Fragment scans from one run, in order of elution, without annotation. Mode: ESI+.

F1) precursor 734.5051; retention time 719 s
	111.122: 8
	184.077: 36
	247.247: 9
	309.285: 253
	310.290: 48
	311.298: 13
	340.301: 8
	731.475: 10
	732.525: 16
	734.503: 999

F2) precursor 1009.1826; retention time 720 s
	183.177: 24
	211.211: 15
	227.206: 205
	228.209: 48
	255.240: 123
	256.240: 33
	929.628: 15
	1006.213: 40
	1006.688: 42
	1007.205: 20
	1007.635: 15
	1009.181: 999

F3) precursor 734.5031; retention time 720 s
	184.078: 41
	309.284: 195
	310.289: 55
	709.487: 11
	730.975: 12
	732.034: 10
	732.478: 11
	732.519: 16
	734.504: 999

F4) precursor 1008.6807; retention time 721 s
	183.178: 17
	227.205: 220
	228.208: 47
	255.237: 108
	283.270: 20
	531.368: 18
	920.621: 15
	921.121: 13
	943.141: 16
	1006.192: 48
	1006.647: 16
	1006.701: 32
	1008.678: 999

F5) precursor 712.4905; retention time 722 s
	265.259: 10
	309.285: 186
	310.288: 70
	311.302: 8
	686.814: 7
	687.157: 15
	709.464: 25
	709.810: 10
	710.142: 13
	710.513: 10
	712.490: 999

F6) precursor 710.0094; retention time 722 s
	95.090: 39
	247.250: 52
	265.260: 43
	309.286: 999
	310.293: 233
	311.292: 42
	641.520: 56
	707.482: 153
	707.640: 99
	707.825: 126
	708.146: 99
	708.483: 89

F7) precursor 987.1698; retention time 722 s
	199.174: 17
	227.205: 167
	228.210: 20
	255.239: 91
	256.246: 16
	283.268: 12
	907.617: 16
	908.116: 11
	984.188: 34
	984.683: 41
	985.184: 26
	985.638: 15
	987.166: 999

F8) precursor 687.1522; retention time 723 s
	175.143: 31
	309.285: 189
	310.289: 73
	409.782: 34
	438.291: 31
	467.321: 31
	554.891: 31
	563.386: 26
	670.801: 24
	685.386: 26
	685.455: 140
	687.152: 999

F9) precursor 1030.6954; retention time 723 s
	133.088: 28
	227.205: 173
	255.237: 109
	283.272: 36
	942.634: 70
	943.138: 83
	943.630: 53
	944.146: 41
	952.648: 41
	964.656: 68
	965.152: 76
	965.655: 37
	966.148: 30
	1027.715: 48
	1028.220: 40
	1028.713: 44
	1030.691: 999

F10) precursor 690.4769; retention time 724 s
	309.286: 188
	310.286: 41
	311.298: 25
	686.814: 154
	687.048: 9
	687.151: 257
	687.378: 9
	687.486: 204
	687.820: 123
	688.153: 44
	688.490: 29
	690.478: 999

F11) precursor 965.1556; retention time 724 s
	199.178: 19
	227.207: 195
	228.211: 54
	255.239: 97
	256.244: 15
	309.285: 14
	311.302: 17
	885.610: 19
	886.107: 11
	929.623: 12
	961.631: 23
	962.175: 27
	962.634: 26
	963.188: 23
	963.653: 23
	965.153: 999

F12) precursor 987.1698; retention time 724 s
	133.087: 10
	183.177: 13
	199.175: 16
	227.206: 176
	228.210: 33
	255.185: 11
	255.237: 100
	256.236: 13
	283.272: 17
	284.271: 12
	311.309: 11
	908.112: 15
	920.625: 10
	921.113: 11
	983.683: 12
	984.189: 24
	984.693: 26
	985.171: 19
	987.166: 999

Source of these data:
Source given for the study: food metagenome
Mass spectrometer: maXis
Run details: method: C18 RP-UHPLC, positive polarity, Bruker maXis Impact; extract: ethanol
Data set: GFOP - Food - Plate5 meat
Tags: Global FoodOmics, food, metabolome, meat, raw, microbiome
MassIVE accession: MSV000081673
